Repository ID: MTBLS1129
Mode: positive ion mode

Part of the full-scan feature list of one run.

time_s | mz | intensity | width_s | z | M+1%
481 | 746.596 | 9.5e3 | 46 | 1 | 36
481 | 333.276 | 7.0e3 | 2 | - | -
481 | 564.340 | 3.6e3 | 4 | - | -
481 | 112.017 | 2.6e3 | 32 | - | -
481 | 718.575 | 2.6e3 | 23 | 1 | 53
481 | 812.609 | 7.6e3 | 27 | - | -
481 | 422.302 | 5.6e3 | 4 | 1 | 24
481 | 894.561 | 3.0e3 | 16 | - | -
481 | 667.976 | 2.7e3 | 6 | 1 | 30
481 | 321.314 | 2.5e3 | 5 | - | -
482 | 489.361 | 8.7e3 | 79 | - | -
482 | 882.491 | 6.4e3 | 35 | 1 | 62
482 | 735.570 | 4.6e3 | 7 | - | -
482 | 478.335 | 3.8e3 | 4 | - | -
482 | 282.281 | 3.0e3 | 4 | - | -
482 | 560.412 | 5.4e3 | 13 | 1 | 43
482 | 813.683 | 2.7e3 | 53 | - | -
482 | 360.323 | 2.7e3 | 3 | - | -
483 | 733.439 | 2.5e3 | 2 | - | -
483 | 247.167 | 4.0e3 | 6 | - | -
483 | 800.547 | 2.8e3 | 19 | - | -
484 | 515.358 | 3.1e3 | 66 | - | -
484 | 734.567 | 1.8e4 | 59 | - | -
484 | 184.072 | 1.6e4 | 54 | - | -
484 | 789.621 | 7.4e3 | 55 | - | -
484 | 744.594 | 4.5e3 | 36 | - | -
484 | 706.587 | 4.3e3 | 56 | - | -
484 | 466.534 | 3.8e3 | 3 | - | -
485 | 893.558 | 6.7e3 | 35 | - | -
485 | 564.436 | 3.4e3 | 4 | - | -
485 | 540.534 | 1.5e4 | 4 | 1 | 34
485 | 866.533 | 3.1e3 | 9 | - | -
485 | 473.264 | 2.1e4 | 18 | 1 | 22
486 | 709.495 | 3.4e3 | 11 | - | -
486 | 791.555 | 2.6e3 | 6 | - | -
486 | 236.073 | 4.6e3 | 5 | - | -
486 | 748.525 | 7.9e3 | 28 | - | -
487 | 445.329 | 3.8e3 | 2 | - | -
487 | 218.151 | 3.7e3 | 13 | - | -
488 | 546.391 | 1.4e4 | 4 | 1 | 29
488 | 339.287 | 6.1e3 | 10 | - | -
488 | 413.266 | 1.4e4 | 13 | 1 | 26
488 | 750.537 | 7.9e3 | 35 | 1 | 39
488 | 568.371 | 6.5e3 | 4 | 1 | 37
488 | 616.466 | 3.7e3 | 3 | 1 | 34
489 | 380.208 | 2.0e4 | 4 | 1 | 21
489 | 495.245 | 1.7e4 | 3 | 1 | 24
489 | 725.830 | 1.6e4 | 2 | - | -
489 | 339.183 | 1.3e4 | 4 | 1 | 21
489 | 848.539 | 1.2e4 | 4 | 1 | 31
489 | 796.518 | 1.0e4 | 22 | 1 | 35
489 | 814.567 | 1.0e4 | 3 | 1 | 27
489 | 790.559 | 1.0e4 | 9 | 1 | 46
489 | 301.075 | 8.2e3 | 11 | - | -
489 | 783.217 | 7.6e3 | 2 | - | -
489 | 770.500 | 7.1e3 | 14 | 1 | 72
489 | 749.518 | 6.9e3 | 7 | - | -
489 | 764.546 | 5.2e3 | 4 | - | -
489 | 872.538 | 5.0e3 | 6 | 1 | 36
489 | 670.421 | 4.4e3 | 11 | 1 | 23
489 | 599.502 | 4.2e3 | 12 | - | -
489 | 739.525 | 4.0e3 | 4 | - | -
489 | 445.339 | 3.9e3 | 2 | - | -
489 | 822.529 | 3.5e3 | 19 | - | -
489 | 866.526 | 3.5e3 | 6 | - | -
489 | 896.536 | 3.3e3 | 7 | 1 | 45
489 | 457.398 | 3.2e3 | 8 | - | -
489 | 729.522 | 3.1e3 | 1 | - | -
489 | 818.596 | 3.0e3 | 8 | - | -
489 | 597.340 | 2.7e3 | 11 | - | -
489 | 711.407 | 2.5e3 | 3 | 1 | 42
489 | 265.253 | 1.8e4 | 4 | 1 | 19
489 | 812.556 | 1.7e4 | 3 | 1 | 31
489 | 856.577 | 1.7e4 | 3 | 1 | 30
489 | 808.873 | 1.6e4 | 3 | - | -
489 | 876.568 | 1.2e4 | 4 | 1 | 45
489 | 794.573 | 1.2e4 | 4 | 1 | 30
489 | 666.480 | 1.1e4 | 7 | 1 | 37
489 | 780.836 | 9.9e3 | 2 | - | -
489 | 824.553 | 9.2e3 | 18 | - | -
489 | 774.541 | 8.8e3 | 25 | 1 | 25
489 | 816.584 | 7.9e3 | 4 | 1 | 34
489 | 792.582 | 7.9e3 | 4 | - | -
489 | 437.195 | 5.4e3 | 34 | - | -
489 | 721.476 | 4.9e3 | 3 | - | -
489 | 793.552 | 4.8e3 | 4 | - | -
489 | 791.542 | 4.7e3 | 4 | - | -
489 | 802.519 | 4.7e3 | 4 | 1 | 50
489 | 723.814 | 4.6e3 | 2 | - | -
489 | 846.531 | 4.3e3 | 7 | - | -
489 | 305.157 | 4.0e3 | 66 | - | -
489 | 337.104 | 3.6e3 | 34 | - | -
489 | 745.481 | 3.6e3 | 4 | - | -
489 | 840.524 | 2.8e3 | 18 | - | -
489 | 747.596 | 2.7e3 | 3 | - | -
489 | 742.534 | 8.6e3 | 22 | - | -
489 | 713.446 | 5.6e3 | 43 | 1 | 39
489 | 327.224 | 3.8e3 | 4 | - | -
489 | 283.261 | 3.2e3 | 3 | - | -
489 | 378.210 | 2.9e3 | 5 | - | -
489 | 553.312 | 2.7e3 | 11 | - | -
489 | 509.286 | 2.5e3 | 34 | - | -
490 | 731.604 | 1.0e4 | 35 | - | -
490 | 772.524 | 4.5e3 | 23 | - | -
490 | 158.153 | 3.4e3 | 95 | - | -
490 | 136.021 | 4.7e3 | 171 | - | -
490 | 639.494 | 2.9e3 | 14 | - | -
491 | 681.577 | 5.7e3 | 4 | 1 | 52
492 | 357.137 | 7.6e3 | 81 | - | -
492 | 651.564 | 6.1e3 | 3 | 1 | 42
492 | 236.070 | 5.0e3 | 10 | - | -
492 | 590.452 | 2.6e3 | 5 | - | -
493 | 293.282 | 2.4e3 | 2 | - | -
493 | 747.605 | 2.6e3 | 8 | - | -
493 | 383.203 | 8.3e3 | 20 | - | -
493 | 236.073 | 4.8e3 | 3 | - | -
493 | 677.578 | 2.5e3 | 4 | - | -
494 | 719.627 | 1.3e4 | 3 | 1 | 43
494 | 354.284 | 7.7e3 | 50 | - | -
494 | 217.104 | 5.9e3 | 7 | - | -
494 | 415.219 | 3.0e3 | 21 | - | -
494 | 194.153 | 1.7e4 | 117 | 1 | 13
494 | 496.373 | 2.8e3 | 3 | - | -
494 | 282.277 | 2.7e3 | 11 | - | -
495 | 217.107 | 6.6e3 | 2 | - | -
495 | 636.458 | 2.6e3 | 3 | 2 | 77
496 | 851.560 | 4.2e3 | 6 | - | -
496 | 494.565 | 8.8e3 | 4 | 1 | 34
496 | 421.232 | 2.7e3 | 24 | - | -
497 | 614.453 | 2.7e3 | 2 | 1 | 33
497 | 535.397 | 2.6e3 | 4 | 2 | 57
497 | 735.570 | 4.9e3 | 30 | - | -
497 | 560.414 | 3.2e3 | 12 | - | -
497 | 516.386 | 4.3e3 | 21 | - | -
497 | 592.432 | 3.6e3 | 3 | 2 | 60
497 | 336.324 | 1.1e4 | 3 | 1 | 24
497 | 399.249 | 3.2e3 | 20 | - | -
498 | 568.428 | 2.0e4 | 3 | 1 | 38
498 | 473.263 | 4.0e3 | 7 | - | -
499 | 754.534 | 4.9e3 | 10 | - | -
499 | 445.334 | 4.4e3 | 23 | - | -
499 | 230.138 | 2.7e3 | 2 | - | -
499 | 217.104 | 7.1e3 | 4 | - | -
499 | 428.335 | 7.1e3 | 24 | - | -
499 | 230.141 | 2.9e3 | 15 | - | -
499 | 568.566 | 2.7e3 | 4 | - | -
500 | 229.139 | 7.6e3 | 37 | - | -
500 | 548.408 | 3.8e3 | 3 | 2 | 58
500 | 384.308 | 2.6e3 | 14 | - | -
500 | 610.577 | 4.0e3 | 3 | 1 | 41
500 | 177.113 | 2.5e3 | 116 | - | -
501 | 526.398 | 2.6e3 | 4 | 2 | 69
502 | 236.073 | 5.4e3 | 3 | - | -
502 | 190.106 | 2.8e3 | 52 | - | -
502 | 312.090 | 4.4e3 | 4 | 1 | 17
502 | 164.117 | 2.6e3 | 22 | - | -
502 | 341.303 | 6.3e3 | 3 | - | -
502 | 534.391 | 3.5e3 | 58 | 1 | 27
502 | 768.576 | 3.5e3 | 6 | - | -
503 | 633.150 | 9.0e3 | 3 | 1 | 52
503 | 371.099 | 5.0e3 | 3 | 1 | 39
503 | 355.067 | 4.4e3 | 3 | 1 | 35
503 | 445.122 | 2.7e3 | 3 | - | -
503 | 166.105 | 6.0e3 | 49 | - | -
504 | 217.104 | 7.0e3 | 2 | - | -
504 | 236.070 | 5.5e3 | 11 | - | -
505 | 247.167 | 5.4e3 | 35 | - | -
506 | 820.611 | 4.2e3 | 2 | - | -
507 | 229.139 | 7.7e3 | 3 | - | -
507 | 776.584 | 7.7e3 | 3 | 1 | 30
507 | 149.081 | 5.5e3 | 60 | - | -
507 | 744.562 | 3.7e3 | 23 | - | -
508 | 685.434 | 1.2e4 | 11 | 1 | 39
508 | 721.647 | 3.5e3 | 5 | 1 | 47
508 | 230.141 | 2.8e3 | 3 | - | -
508 | 732.558 | 1.9e4 | 5 | 1 | 39
508 | 737.517 | 6.1e3 | 4 | 1 | 40
508 | 721.640 | 3.7e3 | 3 | 1 | 44
509 | 567.376 | 9.8e3 | 3 | 1 | 31
509 | 607.389 | 3.6e3 | 11 | - | -
509 | 415.337 | 3.2e3 | 4 | 1 | 33
509 | 522.596 | 1.2e4 | 4 | 1 | 37
509 | 693.490 | 9.8e3 | 4 | 1 | 36
509 | 593.395 | 3.5e3 | 4 | 1 | 31
510 | 217.104 | 7.4e3 | 5 | - | -
510 | 649.462 | 1.7e4 | 4 | 1 | 34
510 | 284.297 | 2.0e4 | 2 | - | -
510 | 209.203 | 1.8e4 | 3 | - | -
510 | 332.333 | 1.3e4 | 2 | - | -
510 | 312.328 | 9.0e3 | 2 | - | -
510 | 167.992 | 4.5e3 | 4 | - | -
510 | 132.054 | 4.3e3 | 2 | - | -
510 | 133.063 | 3.3e3 | 39 | - | -
511 | 236.073 | 5.7e3 | 7 | - | -
511 | 753.599 | 2.5e3 | 8 | - | -
511 | 628.514 | 5.3e3 | 4 | 1 | 35
511 | 471.332 | 4.9e3 | 11 | - | -
511 | 820.521 | 3.1e3 | 13 | 1 | 48
511 | 752.527 | 2.8e3 | 4 | - | -
511 | 512.433 | 7.4e3 | 2 | 1 | 31
511 | 584.487 | 7.0e3 | 4 | 1 | 35
511 | 427.304 | 6.8e3 | 95 | - | -
511 | 441.350 | 4.5e3 | 3 | 1 | 30
511 | 516.389 | 3.5e3 | 12 | - | -
511 | 271.154 | 3.3e3 | 3 | - | -
511 | 485.380 | 2.6e3 | 3 | 1 | 32
512 | 473.361 | 9.2e3 | 5 | 1 | 27
512 | 540.463 | 6.7e3 | 4 | 1 | 39
512 | 271.151 | 3.0e3 | 12 | - | -
512 | 397.330 | 3.5e3 | 3 | 1 | 31
512 | 526.520 | 5.2e3 | 7 | 1 | 38
513 | 766.545 | 3.2e3 | 3 | - | -
513 | 280.095 | 3.1e3 | 3 | - | -
513 | 229.142 | 8.8e3 | 9 | - | -
513 | 638.603 | 3.0e3 | 3 | 1 | 54
514 | 236.070 | 5.1e3 | 7 | 1 | 18
514 | 511.397 | 4.0e3 | 3 | - | -
514 | 638.610 | 3.1e3 | 4 | 1 | 53
514 | 467.367 | 6.4e3 | 3 | - | -
514 | 423.344 | 6.6e3 | 3 | 1 | 27
514 | 467.371 | 6.1e3 | 3 | - | -
515 | 413.474 | 1.7e4 | 2 | - | -
516 | 149.022 | 1.3e4 | 5 | - | -
516 | 429.239 | 7.0e3 | 3 | 1 | 26
516 | 121.028 | 4.0e3 | 5 | - | -
516 | 167.032 | 3.6e3 | 5 | - | -
516 | 445.339 | 2.6e3 | 3 | - | -
516 | 280.098 | 3.1e3 | 5 | - | -
516 | 190.107 | 2.6e3 | 24 | - | -
517 | 163.097 | 3.1e3 | 97 | - | -
517 | 229.139 | 7.7e3 | 3 | - | -
518 | 236.073 | 4.9e3 | 6 | - | -
518 | 280.095 | 3.1e3 | 2 | - | -
519 | 401.339 | 8.0e3 | 3 | 1 | 32
519 | 383.204 | 3.7e3 | 29 | - | -
519 | 792.585 | 3.0e3 | 20 | - | -
519 | 218.151 | 2.7e3 | 5 | - | -
519 | 425.214 | 5.0e3 | 63 | 1 | 28
519 | 757.554 | 3.0e3 | 8 | - | -
519 | 768.578 | 2.6e3 | 11 | 1 | 32
520 | 248.055 | 4.8e3 | 125 | - | -
520 | 230.141 | 2.6e3 | 16 | - | -
520 | 459.302 | 1.1e4 | 3 | - | -
520 | 403.240 | 4.5e3 | 4 | 1 | 27
520 | 481.284 | 4.4e3 | 3 | - | -
520 | 504.360 | 4.3e3 | 3 | 1 | 36
520 | 270.275 | 2.5e3 | 3 | - | -
521 | 766.570 | 7.9e3 | 15 | 1 | 40
521 | 220.023 | 6.6e3 | 61 | - | -
521 | 306.132 | 2.8e3 | 17 | - | -
523 | 788.602 | 3.9e3 | 3 | - | -
524 | 550.628 | 7.9e3 | 4 | 1 | 37
524 | 229.139 | 7.6e3 | 14 | - | -
525 | 788.619 | 3.5e3 | 3 | - | -
525 | 280.095 | 2.9e3 | 5 | - | -
525 | 321.314 | 1.5e4 | 3 | 1 | 24
525 | 110.071 | 5.3e3 | 56 | - | -
525 | 338.673 | 4.7e3 | 2 | - | -
525 | 303.304 | 3.4e3 | 3 | 1 | 31
525 | 339.536 | 3.3e3 | 2 | - | -
526 | 166.107 | 6.1e3 | 3 | - | -
526 | 270.275 | 2.7e3 | 3 | - | -
526 | 149.081 | 5.2e3 | 116 | - | -
526 | 664.467 | 4.5e3 | 4 | - | -
527 | 247.163 | 2.9e3 | 2 | - | -
527 | 199.964 | 2.5e3 | 3 | - | -
530 | 312.327 | 1.3e4 | 5 | 1 | 21
530 | 621.436 | 2.7e3 | 17 | - | -
531 | 166.105 | 6.1e3 | 15 | - | -
532 | 419.316 | 5.1e3 | 6 | 1 | 25
532 | 441.297 | 6.7e3 | 7 | 1 | 28
532 | 664.462 | 3.8e3 | 8 | - | -
533 | 236.073 | 3.7e3 | 7 | - | -
533 | 405.260 | 9.5e3 | 26 | - | -
533 | 733.556 | 3.6e3 | 28 | - | -
534 | 520.508 | 6.8e3 | 7 | 1 | 36
534 | 217.107 | 6.6e3 | 2 | - | -
535 | 560.505 | 3.5e3 | 3 | - | -
535 | 220.026 | 4.9e3 | 3 | - | -
535 | 560.498 | 3.6e3 | 5 | - | -
536 | 229.142 | 6.5e3 | 3 | - | -
537 | 754.536 | 4.1e3 | 29 | - | -
540 | 209.204 | 2.0e4 | 2 | - | -
540 | 393.215 | 7.8e3 | 3 | - | -
540 | 167.995 | 4.9e3 | 3 | - | -
540 | 382.317 | 2.7e3 | 2 | - | -
540 | 132.054 | 2.7e3 | 3 | - | -
540 | 133.063 | 2.6e3 | 8 | - | -
541 | 229.139 | 6.5e3 | 21 | - | -
541 | 220.023 | 6.2e3 | 36 | - | -
541 | 236.070 | 3.7e3 | 4 | - | -
541 | 664.466 | 3.1e3 | 2 | - | -
541 | 354.282 | 3.0e3 | 17 | - | -
541 | 147.931 | 1.5e4 | 60 | - | -
543 | 809.583 | 3.4e3 | 76 | - | -
543 | 149.931 | 1.5e4 | 61 | - | -
545 | 236.073 | 3.0e3 | 4 | 1 | 19
547 | 236.070 | 2.9e3 | 3 | - | -
549 | 664.467 | 2.5e3 | 7 | 1 | 42
550 | 164.117 | 2.5e3 | 15 | - | -
551 | 236.070 | 3.3e3 | 2 | - | -
551 | 188.957 | 2.8e3 | 62 | - | -
553 | 102.091 | 2.9e3 | 30 | - | -
556 | 217.104 | 7.3e3 | 3 | - | -
557 | 270.282 | 3.3e3 | 3 | - | -
560 | 405.264 | 8.0e3 | 1 | - | -
560 | 166.104 | 6.4e3 | 24 | - | -
561 | 190.958 | 2.6e3 | 53 | - | -
562 | 236.070 | 3.1e3 | 3 | - | -
563 | 217.104 | 8.2e3 | 2 | - | -
563 | 806.571 | 4.1e3 | 3 | - | -
565 | 236.070 | 3.5e3 | 3 | - | -
566 | 236.073 | 3.5e3 | 4 | - | -
567 | 229.139 | 6.9e3 | 12 | - | -
567 | 429.373 | 3.4e3 | 2 | - | -
567 | 164.117 | 2.8e3 | 16 | - | -
570 | 338.343 | 1.3e4 | 1 | - | -
570 | 312.329 | 1.2e4 | 2 | - | -
570 | 310.313 | 1.0e4 | 2 | - | -
570 | 280.098 | 7.6e3 | 2 | - | -
570 | 316.930 | 6.5e3 | 2 | - | -
570 | 140.999 | 5.0e3 | 1 | - | -
570 | 382.316 | 4.4e3 | 2 | - | -
570 | 122.096 | 2.6e3 | 76 | - | -
571 | 230.141 | 2.7e3 | 20 | - | -
571 | 354.283 | 2.5e3 | 22 | 1 | 29
571 | 236.073 | 3.9e3 | 6 | - | -
572 | 236.070 | 4.0e3 | 3 | - | -
572 | 787.603 | 2.8e3 | 27 | - | -
572 | 166.104 | 6.3e3 | 4 | - | -
574 | 532.402 | 1.1e4 | 2 | - | -
576 | 756.552 | 2.7e3 | 12 | - | -
577 | 217.104 | 9.3e3 | 13 | - | -
577 | 229.142 | 7.4e3 | 6 | - | -
578 | 236.070 | 3.9e3 | 3 | - | -
578 | 261.130 | 8.4e3 | 127 | - | -
578 | 220.026 | 4.9e3 | 4 | - | -
579 | 236.073 | 3.5e3 | 3 | - | -
582 | 217.104 | 9.7e3 | 10 | - | -
582 | 229.139 | 7.8e3 | 7 | - | -
582 | 806.560 | 3.1e3 | 14 | - | -
584 | 664.463 | 2.9e3 | 25 | 1 | 36
584 | 190.107 | 2.5e3 | 52 | - | -
585 | 220.026 | 5.2e3 | 3 | - | -
587 | 230.141 | 2.5e3 | 7 | - | -
589 | 229.142 | 7.6e3 | 4 | - | -
589 | 218.151 | 2.5e3 | 12 | - | -
590 | 220.023 | 5.4e3 | 22 | - | -
592 | 229.142 | 7.8e3 | 2 | - | -
594 | 416.364 | 4.4e3 | 4 | 1 | 29
595 | 139.099 | 2.5e3 | 3 | - | -
595 | 738.547 | 8.7e3 | 5 | 1 | 39
597 | 279.092 | 1.1e4 | 28 | - | -
600 | 338.344 | 1.0e4 | 2 | - | -
600 | 141.001 | 8.5e3 | 2 | - | -
600 | 280.097 | 7.2e3 | 1 | - | -
600 | 167.993 | 5.5e3 | 2 | - | -
600 | 382.315 | 3.0e3 | 2 | - | -
600 | 270.053 | 3.0e3 | 2 | - | -
601 | 236.070 | 5.3e3 | 8 | - | -
601 | 166.107 | 7.5e3 | 56 | - | -
601 | 406.263 | 3.6e3 | 61 | - | -
601 | 164.118 | 3.2e3 | 57 | - | -
601 | 235.043 | 2.8e3 | 23 | - | -
601 | 229.139 | 1.0e4 | 18 | - | -
601 | 248.055 | 4.0e3 | 37 | - | -
601 | 577.412 | 3.0e3 | 30 | - | -
601 | 190.107 | 2.8e3 | 32 | - | -
601 | 218.151 | 2.7e3 | 6 | - | -
602 | 229.142 | 1.1e4 | 12 | - | -
602 | 532.385 | 9.3e3 | 33 | 1 | 34
602 | 230.141 | 2.9e3 | 3 | - | -
602 | 279.092 | 1.3e4 | 18 | - | -
602 | 138.102 | 7.7e3 | 142 | - | -
602 | 664.462 | 3.5e3 | 25 | 1 | 40
602 | 811.601 | 2.9e3 | 30 | - | -
602 | 338.338 | 2.6e3 | 3 | - | -
602 | 109.076 | 5.5e3 | 147 | - | -
603 | 111.091 | 1.0e4 | 112 | - | -
603 | 123.091 | 1.3e4 | 140 | - | -
604 | 162.102 | 3.8e3 | 148 | - | -
605 | 124.201 | 3.2e3 | 64 | - | -
605 | 245.099 | 2.7e3 | 17 | - | -
605 | 354.286 | 2.6e3 | 22 | - | -
605 | 385.348 | 2.6e3 | 4 | 1 | 35
606 | 722.552 | 6.2e3 | 4 | 1 | 37
606 | 723.552 | 2.5e3 | 4 | 1 | 27
606 | 218.148 | 2.5e3 | 3 | - | -
607 | 139.096 | 2.6e3 | 14 | - | -
607 | 217.104 | 1.2e4 | 38 | - | -
610 | 532.469 | 1.6e4 | 3 | 1 | 33
610 | 492.476 | 1.5e4 | 4 | 1 | 29
610 | 230.141 | 2.9e3 | 5 | - | -
610 | 229.142 | 9.0e3 | 4 | - | -
611 | 428.335 | 2.5e3 | 9 | - | -
612 | 532.384 | 8.8e3 | 7 | - | -
612 | 152.118 | 2.6e3 | 66 | - | -
612 | 137.107 | 3.9e3 | 141 | - | -
612 | 761.586 | 3.2e3 | 12 | - | -
612 | 445.365 | 2.7e3 | 4 | - | -
